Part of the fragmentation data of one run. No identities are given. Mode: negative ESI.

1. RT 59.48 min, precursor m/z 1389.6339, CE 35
Product m/z: 863.382, 865.222, 877.396, 919.160, 923.583, 967.467, 968.477, 995.519, 996.604, 997.675, 1009.349, 1013.618, 1037.512, 1051.463, 1093.470, 1094.567, 1105.486, 1123.476, 1124.669, 1141.478, 1142.507, 1159.458, 1160.624, 1177.582, 1183.499, 1184.514, 1201.506, 1202.540, 1243.538, 1244.441, 1329.460, 1330.573, 1347.573, 1348.643, 1371.464, 1372.435
RelativeIntensity: 9, 10, 11, 8, 13, 21, 7, 19, 7, 8, 14, 12, 10, 6, 33, 10, 12, 44, 7, 100, 29, 69, 20, 7, 58, 9, 52, 15, 23, 9, 17, 6, 28, 22, 84, 34

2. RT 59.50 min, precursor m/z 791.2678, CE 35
Product m/z: 269.008, 285.191, 286.247, 338.150, 359.219, 401.070, 470.369, 560.466, 578.530, 592.339, 593.450, 611.152, 620.512, 646.545, 661.487, 662.395, 675.635, 682.645, 691.392, 692.516, 746.668, 747.742, 748.482, 759.248, 760.406, 772.436, 773.452
RelativeIntensity: 25, 7, 5, 4, 100, 8, 6, 4, 5, 10, 5, 4, 3, 3, 5, 5, 3, 6, 14, 3, 11, 5, 7, 3, 6, 15, 8

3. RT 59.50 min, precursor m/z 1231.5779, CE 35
Product m/z: 864.406, 872.620, 878.512, 882.503, 890.574, 908.397, 924.435, 926.002, 927.668, 950.461, 967.417, 968.455, 969.557, 971.604, 990.661, 1008.476, 1010.479, 1025.661, 1026.566, 1027.625, 1044.528, 1045.673, 1052.567, 1053.416, 1062.526, 1068.384, 1086.521, 1087.644, 1130.378, 1172.536, 1173.539, 1189.946, 1190.581, 1191.631, 1214.378, 1215.500
RelativeIntensity: 6, 4, 5, 7, 4, 4, 8, 6, 4, 5, 7, 21, 7, 6, 4, 5, 10, 5, 24, 8, 23, 11, 13, 6, 8, 4, 5, 5, 4, 40, 16, 28, 100, 47, 5, 4

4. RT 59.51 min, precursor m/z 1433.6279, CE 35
Product m/z: 747.680, 779.574, 815.417, 833.502, 857.373, 875.418, 917.316, 959.266, 965.576, 987.401, 1005.420, 1007.470, 1023.564, 1029.620, 1031.356, 1041.617, 1073.310, 1083.517, 1149.555, 1167.501, 1185.434, 1203.531, 1209.534, 1227.524, 1245.588, 1253.452, 1269.498, 1271.593, 1287.464, 1329.363, 1331.686, 1349.522, 1373.513, 1389.581, 1391.535, 1415.583
RelativeIntensity: 4, 7, 15, 11, 8, 52, 19, 9, 5, 5, 5, 4, 8, 9, 7, 9, 30, 5, 15, 27, 47, 23, 13, 54, 64, 4, 9, 8, 32, 13, 5, 5, 41, 5, 100, 45

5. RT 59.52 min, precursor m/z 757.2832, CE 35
Product m/z: 228.232, 257.115, 269.317, 325.249, 329.031, 358.292, 392.089, 397.010, 417.195, 459.346, 491.076, 499.237, 547.442, 562.325, 567.451, 581.894, 597.765, 624.984, 628.622, 642.424, 646.873, 652.552, 665.771, 669.523, 685.319, 694.556, 695.446, 699.577, 712.284, 713.407, 721.283, 725.272, 726.673, 729.765, 738.673, 739.494
RelativeIntensity: 23, 14, 8, 100, 17, 13, 15, 9, 37, 26, 10, 11, 12, 14, 18, 14, 14, 23, 30, 8, 16, 22, 19, 8, 29, 10, 16, 13, 32, 35, 10, 14, 27, 15, 85, 40

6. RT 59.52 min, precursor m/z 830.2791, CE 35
Product m/z: 269.116, 398.248, 454.456, 455.439, 488.352, 504.150, 560.306, 602.515, 603.531, 616.544, 617.526, 785.506, 786.533, 811.508, 812.516
RelativeIntensity: 21, 100, 14, 18, 3, 6, 4, 5, 9, 5, 6, 8, 14, 4, 8

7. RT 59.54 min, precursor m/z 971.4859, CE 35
Product m/z: 469.426, 483.101, 487.506, 555.529, 601.512, 645.493, 727.546, 763.505, 809.448, 825.461, 909.603, 927.384, 941.597, 952.940, 953.632
RelativeIntensity: 4, 4, 5, 13, 9, 49, 4, 12, 27, 5, 100, 12, 4, 4, 25

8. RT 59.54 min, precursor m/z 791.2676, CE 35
Product m/z: 269.129, 359.201, 691.486, 772.341, 773.434
RelativeIntensity: 22, 100, 5, 4, 3

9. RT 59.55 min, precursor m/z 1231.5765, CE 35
Product m/z: 763.755, 863.844, 864.642, 872.555, 882.556, 908.403, 924.707, 925.443, 926.504, 967.479, 968.503, 969.500, 971.526, 1008.693, 1010.585, 1025.419, 1026.507, 1027.569, 1043.772, 1044.542, 1045.483, 1052.655, 1053.542, 1062.452, 1085.928, 1086.606, 1130.648, 1133.507, 1171.398, 1172.550, 1173.640, 1188.841, 1190.458, 1191.614, 1214.594, 1215.522
RelativeIntensity: 4, 4, 6, 5, 9, 4, 3, 5, 8, 5, 23, 6, 7, 8, 7, 4, 19, 9, 4, 24, 9, 8, 3, 7, 3, 4, 5, 6, 3, 36, 7, 4, 100, 36, 4, 5

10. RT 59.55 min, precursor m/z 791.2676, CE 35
Product m/z: 269.056, 270.191, 359.234, 360.186, 578.464, 691.519, 748.564, 773.470
RelativeIntensity: 20, 3, 100, 20, 5, 8, 6, 3

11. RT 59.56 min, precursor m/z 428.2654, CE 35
Product m/z: 384.294
RelativeIntensity: 100

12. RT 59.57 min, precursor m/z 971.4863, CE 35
Product m/z: 469.380, 487.505, 527.514, 555.486, 573.421, 601.552, 617.411, 645.500, 763.446, 809.506, 825.455, 909.484, 927.526, 953.469
RelativeIntensity: 4, 6, 3, 16, 5, 10, 5, 37, 9, 10, 4, 100, 13, 26

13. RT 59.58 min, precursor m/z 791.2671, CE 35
Product m/z: 269.054, 359.276, 401.144, 691.470
RelativeIntensity: 19, 100, 4, 3

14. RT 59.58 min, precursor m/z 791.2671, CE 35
Product m/z: 269.103, 270.211, 359.200, 360.232, 578.442, 691.559, 692.521, 773.400
RelativeIntensity: 20, 6, 100, 22, 8, 6, 4, 3

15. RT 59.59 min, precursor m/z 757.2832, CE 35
Product m/z: 269.096, 325.302, 392.422, 425.390, 431.198, 432.434, 523.431, 566.273, 590.338, 595.418, 617.529, 619.415, 628.432, 657.300, 669.626, 695.485, 712.752, 713.496, 726.647, 738.340, 739.521, 742.045
RelativeIntensity: 11, 100, 4, 4, 3, 4, 5, 6, 7, 9, 5, 5, 5, 7, 4, 3, 4, 15, 5, 15, 14, 8

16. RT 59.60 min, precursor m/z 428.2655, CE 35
Product m/z: 384.299
RelativeIntensity: 100

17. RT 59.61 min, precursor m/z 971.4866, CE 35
Product m/z: 469.426, 487.389, 527.558, 555.553, 573.508, 601.571, 617.595, 645.509, 763.555, 781.570, 809.522, 825.564, 909.588, 927.371, 952.712, 953.564
RelativeIntensity: 5, 5, 5, 13, 4, 8, 5, 37, 8, 3, 7, 4, 100, 14, 4, 20

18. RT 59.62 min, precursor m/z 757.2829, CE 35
Product m/z: 269.149, 325.180, 397.131, 422.407, 430.305, 497.479, 503.396, 529.477, 567.607, 659.109, 712.496, 713.537, 726.594, 739.335
RelativeIntensity: 9, 100, 4, 4, 5, 3, 4, 4, 5, 5, 7, 6, 7, 7

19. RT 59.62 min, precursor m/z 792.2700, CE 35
Product m/z: 269.156, 359.201, 360.321, 400.984, 578.527, 691.421, 773.346
RelativeIntensity: 16, 100, 15, 3, 4, 6, 3

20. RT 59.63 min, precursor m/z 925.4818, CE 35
Product m/z: 435.230, 441.438, 453.320, 471.519, 539.386, 541.504, 567.516, 585.311, 611.388, 629.440, 647.533, 717.517, 735.528, 761.393, 779.547, 836.384, 863.574, 880.598, 881.542, 894.685, 895.505, 903.668, 906.507, 907.494
RelativeIntensity: 3, 3, 3, 39, 22, 4, 12, 10, 7, 75, 4, 26, 6, 8, 18, 6, 33, 7, 22, 8, 5, 3, 9, 100

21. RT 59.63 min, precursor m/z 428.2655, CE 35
Product m/z: 384.282
RelativeIntensity: 100

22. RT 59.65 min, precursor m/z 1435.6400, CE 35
Product m/z: 791.553, 809.556, 817.479, 863.534, 877.292, 881.527, 919.125, 923.430, 967.631, 1009.235, 1025.576, 1043.568, 1051.617, 1067.663, 1074.318, 1075.302, 1085.317, 1093.596, 1151.555, 1169.553, 1187.524, 1205.469, 1211.662, 1229.600, 1246.493, 1247.552, 1255.553, 1271.584, 1273.553, 1289.490, 1331.409, 1375.528, 1392.233, 1393.065, 1393.676, 1417.484
RelativeIntensity: 7, 6, 9, 6, 32, 8, 18, 14, 6, 9, 14, 15, 8, 10, 7, 17, 8, 9, 5, 29, 54, 41, 8, 45, 10, 83, 7, 13, 23, 45, 24, 53, 5, 13, 100, 28

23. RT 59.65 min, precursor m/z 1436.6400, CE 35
Product m/z: 781.485, 859.280, 877.424, 919.401, 923.575, 961.323, 967.406, 1025.536, 1043.523, 1075.173, 1093.415, 1151.708, 1169.493, 1170.570, 1187.591, 1188.571, 1205.528, 1206.604, 1211.493, 1229.477, 1230.613, 1247.537, 1248.642, 1271.507, 1273.571, 1289.554, 1290.509, 1331.391, 1332.549, 1375.401, 1376.623, 1392.915, 1393.551, 1394.707, 1417.419, 1418.443
RelativeIntensity: 8, 9, 35, 18, 9, 8, 9, 17, 13, 20, 19, 9, 30, 8, 48, 20, 24, 15, 12, 49, 14, 74, 22, 15, 29, 54, 9, 18, 17, 26, 14, 8, 100, 44, 42, 19

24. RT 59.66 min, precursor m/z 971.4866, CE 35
Product m/z: 469.414, 487.477, 527.553, 555.482, 556.485, 573.478, 601.478, 602.594, 617.531, 645.445, 646.489, 763.507, 764.633, 809.552, 825.489, 909.540, 910.540, 927.528, 928.620, 941.418, 953.497, 954.582
RelativeIntensity: 5, 6, 6, 17, 8, 5, 11, 3, 3, 45, 18, 5, 4, 4, 4, 100, 56, 13, 7, 3, 31, 23

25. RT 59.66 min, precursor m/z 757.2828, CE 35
Product m/z: 269.178, 307.056, 325.264, 326.248, 347.071, 398.296, 416.292, 425.467, 428.304, 497.364, 513.409, 541.112, 552.503, 553.458, 583.731, 595.780, 596.639, 600.550, 607.662, 611.300, 625.018, 629.125, 640.928, 642.380, 658.495, 695.840, 698.699, 713.384, 714.674, 722.336, 728.599, 731.934, 735.804, 739.170, 740.389, 742.663
RelativeIntensity: 13, 4, 100, 92, 6, 6, 4, 12, 4, 4, 20, 7, 4, 10, 7, 3, 12, 5, 3, 5, 14, 14, 4, 6, 8, 6, 8, 17, 22, 7, 10, 6, 29, 22, 16, 36

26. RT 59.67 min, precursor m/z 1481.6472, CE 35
Product m/z: 639.473, 983.756, 1057.618, 1067.688, 1172.970, 1175.411, 1232.385, 1250.595, 1274.799, 1275.615, 1277.516, 1282.226, 1287.885, 1290.797, 1317.595, 1318.555, 1336.027, 1401.620, 1405.904, 1420.776, 1423.006, 1436.010, 1436.939, 1438.485, 1439.678, 1441.728, 1446.431, 1450.831, 1451.984, 1454.108, 1454.963, 1460.179, 1460.981, 1462.436, 1463.228, 1464.228
RelativeIntensity: 4, 5, 4, 5, 6, 12, 9, 5, 6, 7, 4, 9, 8, 11, 7, 5, 8, 13, 8, 20, 5, 17, 7, 32, 4, 11, 7, 10, 11, 37, 24, 24, 16, 100, 90, 16

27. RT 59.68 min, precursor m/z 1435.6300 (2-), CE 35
Product m/z: 749.493, 781.447, 791.554, 799.314, 817.384, 859.510, 877.349, 881.316, 919.219, 923.604, 967.565, 1007.423, 1009.570, 1025.609, 1033.307, 1043.510, 1051.557, 1067.491, 1075.331, 1085.320, 1093.643, 1111.524, 1151.580, 1169.579, 1187.564, 1205.503, 1211.388, 1229.453, 1247.548, 1271.522, 1273.431, 1289.394, 1331.315, 1375.497, 1393.513, 1417.266
RelativeIntensity: 5, 4, 8, 5, 7, 4, 29, 4, 19, 14, 11, 7, 9, 18, 4, 14, 8, 11, 19, 4, 12, 5, 10, 31, 44, 34, 6, 49, 70, 11, 19, 62, 10, 39, 100, 30

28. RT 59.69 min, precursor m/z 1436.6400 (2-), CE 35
Product m/z: 809.474, 877.526, 878.359, 919.342, 923.403, 967.549, 1009.425, 1025.526, 1043.443, 1075.378, 1093.446, 1169.464, 1170.616, 1187.537, 1188.557, 1205.601, 1206.611, 1229.500, 1230.508, 1247.544, 1248.528, 1271.536, 1272.777, 1273.605, 1274.787, 1289.544, 1290.642, 1331.559, 1332.454, 1375.647, 1376.551, 1393.580, 1394.659, 1417.418, 1418.529, 1972.318
RelativeIntensity: 10, 34, 10, 17, 13, 11, 8, 13, 9, 19, 14, 22, 12, 47, 24, 31, 18, 54, 24, 79, 42, 15, 13, 13, 8, 50, 17, 16, 10, 39, 16, 100, 79, 39, 15, 7

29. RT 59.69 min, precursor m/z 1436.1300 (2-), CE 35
Product m/z: 791.380, 799.184, 809.492, 817.539, 859.379, 863.465, 877.462, 881.442, 919.410, 923.494, 961.440, 967.484, 1007.452, 1009.399, 1025.512, 1033.346, 1043.536, 1051.496, 1067.425, 1075.419, 1085.614, 1093.438, 1151.687, 1169.499, 1187.523, 1205.588, 1229.387, 1247.479, 1271.463, 1273.565, 1289.496, 1331.365, 1375.499, 1393.039, 1393.682, 1417.460
RelativeIntensity: 6, 6, 7, 9, 7, 13, 38, 7, 16, 9, 5, 13, 12, 8, 20, 8, 15, 8, 6, 23, 5, 28, 11, 28, 47, 36, 61, 94, 9, 26, 52, 17, 42, 10, 100, 36

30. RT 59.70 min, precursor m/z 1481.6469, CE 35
Product m/z: 830.699, 847.478, 904.114, 1034.824, 1070.769, 1085.482, 1233.670, 1250.900, 1293.217, 1299.355, 1319.521, 1377.776, 1438.691, 1439.504, 1453.704, 1460.444, 1461.627, 1462.647, 1463.950
RelativeIntensity: 7, 5, 5, 6, 6, 8, 5, 12, 19, 24, 19, 10, 8, 11, 8, 100, 38, 35, 3

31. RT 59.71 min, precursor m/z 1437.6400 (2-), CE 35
Product m/z: 818.100, 836.408, 877.496, 878.522, 923.627, 1076.434, 1086.550, 1094.385, 1170.516, 1188.444, 1189.506, 1206.532, 1207.636, 1229.953, 1230.611, 1247.695, 1248.517, 1249.626, 1272.667, 1274.504, 1290.488, 1291.582, 1332.339, 1333.290, 1376.645, 1377.499, 1393.567, 1394.567, 1395.566, 1418.041, 1418.692, 1419.613, 1478.572, 1940.879, 1987.181, 1994.572
RelativeIntensity: 8, 7, 7, 15, 8, 8, 7, 13, 13, 27, 11, 22, 10, 10, 31, 13, 38, 18, 7, 11, 28, 9, 11, 11, 21, 11, 14, 68, 40, 13, 17, 17, 7, 100, 47, 20

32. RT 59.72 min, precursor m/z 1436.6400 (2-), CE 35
Product m/z: 781.553, 817.503, 877.439, 881.576, 919.296, 923.435, 1025.477, 1033.386, 1051.425, 1075.284, 1085.464, 1093.545, 1151.447, 1169.502, 1187.534, 1188.619, 1205.614, 1206.490, 1211.499, 1229.539, 1230.469, 1247.512, 1248.551, 1271.539, 1273.554, 1289.519, 1290.480, 1331.370, 1332.457, 1375.431, 1376.469, 1393.566, 1394.562, 1417.506, 1418.490, 1477.457
RelativeIntensity: 7, 6, 20, 5, 20, 6, 13, 6, 6, 12, 7, 11, 7, 22, 33, 13, 25, 14, 7, 32, 14, 48, 23, 8, 14, 43, 12, 7, 7, 23, 7, 100, 33, 33, 17, 11

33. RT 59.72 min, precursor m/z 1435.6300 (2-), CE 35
Product m/z: 541.489, 749.498, 781.473, 851.500, 877.493, 881.478, 919.500, 923.404, 961.557, 965.583, 967.435, 1009.404, 1025.538, 1043.570, 1051.492, 1067.531, 1075.362, 1085.363, 1093.450, 1103.224, 1151.508, 1169.470, 1187.538, 1205.495, 1213.492, 1229.594, 1247.539, 1255.571, 1271.328, 1273.604, 1289.470, 1331.558, 1375.023, 1375.645, 1393.621, 1417.443
RelativeIntensity: 3, 3, 5, 3, 21, 7, 12, 13, 5, 4, 6, 6, 5, 8, 6, 7, 11, 4, 12, 3, 4, 19, 45, 43, 4, 41, 55, 5, 8, 17, 37, 9, 6, 27, 100, 27

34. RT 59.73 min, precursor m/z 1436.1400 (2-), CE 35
Product m/z: 781.438, 809.441, 817.447, 833.325, 863.441, 877.546, 919.506, 923.522, 965.330, 967.518, 1009.296, 1025.608, 1033.373, 1043.534, 1051.532, 1075.300, 1093.553, 1111.623, 1151.615, 1169.539, 1187.488, 1205.534, 1211.537, 1223.595, 1229.559, 1247.527, 1255.423, 1271.469, 1273.543, 1289.049, 1289.665, 1331.279, 1375.490, 1393.501, 1417.381, 1477.565
RelativeIntensity: 5, 9, 10, 6, 7, 27, 22, 12, 10, 12, 6, 12, 7, 10, 7, 27, 23, 8, 6, 27, 53, 39, 10, 6, 50, 74, 5, 15, 32, 5, 38, 9, 36, 100, 38, 7

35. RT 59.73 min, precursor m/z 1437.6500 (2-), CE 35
Product m/z: 877.572, 878.525, 919.591, 920.422, 921.495, 1025.496, 1076.258, 1094.588, 1169.834, 1170.733, 1187.560, 1188.509, 1189.707, 1206.523, 1207.650, 1229.736, 1230.575, 1231.452, 1247.567, 1248.526, 1249.526, 1273.471, 1274.601, 1290.545, 1291.634, 1332.119, 1375.460, 1376.475, 1377.512, 1393.666, 1394.572, 1395.634, 1417.637, 1418.456, 1419.577, 1977.859
RelativeIntensity: 14, 25, 9, 11, 8, 8, 13, 16, 11, 12, 9, 33, 19, 23, 12, 10, 22, 8, 17, 59, 16, 9, 18, 20, 16, 13, 12, 24, 22, 18, 100, 44, 9, 34, 13, 48

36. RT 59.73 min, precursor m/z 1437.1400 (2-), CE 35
Product m/z: 817.514, 877.535, 878.401, 920.479, 924.577, 1026.667, 1044.603, 1075.297, 1076.426, 1093.542, 1094.640, 1152.505, 1169.534, 1170.481, 1187.537, 1188.542, 1205.618, 1206.620, 1229.519, 1230.498, 1247.428, 1248.535, 1273.479, 1274.659, 1289.468, 1290.386, 1375.554, 1376.632, 1393.529, 1394.552, 1395.654, 1417.371, 1418.541, 1478.393, 1983.891, 1998.860
RelativeIntensity: 8, 23, 14, 9, 11, 8, 8, 21, 18, 13, 14, 10, 17, 20, 26, 37, 16, 26, 14, 30, 24, 54, 12, 18, 25, 27, 14, 34, 48, 100, 12, 15, 33, 10, 16, 10

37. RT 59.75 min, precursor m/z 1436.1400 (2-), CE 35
Product m/z: 541.474, 781.511, 791.372, 845.456, 863.223, 877.478, 881.616, 905.549, 919.357, 923.490, 961.293, 967.485, 1007.504, 1009.097, 1025.420, 1043.363, 1051.501, 1075.382, 1085.429, 1093.508, 1151.495, 1169.626, 1187.582, 1205.586, 1211.573, 1223.483, 1229.530, 1247.506, 1255.550, 1271.628, 1273.489, 1289.496, 1331.513, 1375.649, 1393.569, 1417.411
RelativeIntensity: 5, 7, 4, 4, 4, 21, 4, 5, 13, 7, 7, 15, 6, 5, 13, 7, 4, 15, 7, 16, 10, 18, 62, 42, 8, 8, 43, 70, 7, 10, 18, 36, 12, 31, 100, 38

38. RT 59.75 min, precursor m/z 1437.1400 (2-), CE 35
Product m/z: 877.379, 878.451, 919.533, 968.522, 1026.696, 1075.319, 1076.452, 1093.459, 1094.551, 1151.534, 1169.516, 1170.533, 1187.482, 1188.544, 1205.552, 1206.497, 1229.490, 1230.557, 1247.522, 1248.557, 1272.542, 1273.594, 1274.591, 1289.516, 1290.544, 1331.150, 1332.355, 1375.219, 1376.510, 1393.691, 1394.624, 1395.632, 1417.458, 1418.453, 1477.392, 1478.298
RelativeIntensity: 25, 22, 14, 11, 11, 18, 16, 12, 16, 10, 16, 19, 31, 36, 19, 26, 21, 35, 47, 65, 14, 12, 17, 14, 39, 12, 21, 11, 28, 90, 100, 15, 20, 25, 15, 13

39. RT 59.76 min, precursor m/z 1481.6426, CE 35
Product m/z: 479.023, 1051.562, 1153.775, 1177.734, 1189.555, 1213.528, 1215.343, 1250.837, 1274.814, 1292.368, 1298.597, 1352.694, 1361.271, 1376.629, 1400.999, 1415.464, 1418.476, 1420.605, 1436.633, 1437.843, 1438.879, 1439.851, 1446.018, 1450.617, 1460.966, 1461.653, 1462.561, 1463.296, 1463.996
RelativeIntensity: 12, 26, 20, 13, 11, 18, 16, 12, 4, 6, 44, 23, 22, 15, 7, 15, 27, 19, 20, 5, 13, 8, 8, 68, 52, 100, 35, 15, 27

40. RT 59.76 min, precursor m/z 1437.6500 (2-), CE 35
Product m/z: 851.708, 877.542, 878.521, 919.395, 920.393, 1008.218, 1075.300, 1076.359, 1077.456, 1094.473, 1152.501, 1169.508, 1170.525, 1187.676, 1188.544, 1189.576, 1206.331, 1207.497, 1230.502, 1231.502, 1247.534, 1248.452, 1249.511, 1272.628, 1273.598, 1274.632, 1290.416, 1291.498, 1332.522, 1376.472, 1377.669, 1393.433, 1394.509, 1395.604, 1418.263, 1419.423
RelativeIntensity: 8, 26, 22, 8, 16, 8, 10, 13, 11, 23, 9, 10, 22, 16, 49, 16, 34, 20, 48, 15, 23, 68, 27, 10, 15, 10, 42, 22, 14, 56, 11, 19, 100, 48, 33, 18

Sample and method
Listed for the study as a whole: food metagenome, blank sample
Mass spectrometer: LTQ-FT (Thermo Fisher Scientific)
Run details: food: Natto; organism: food metagenome
Study: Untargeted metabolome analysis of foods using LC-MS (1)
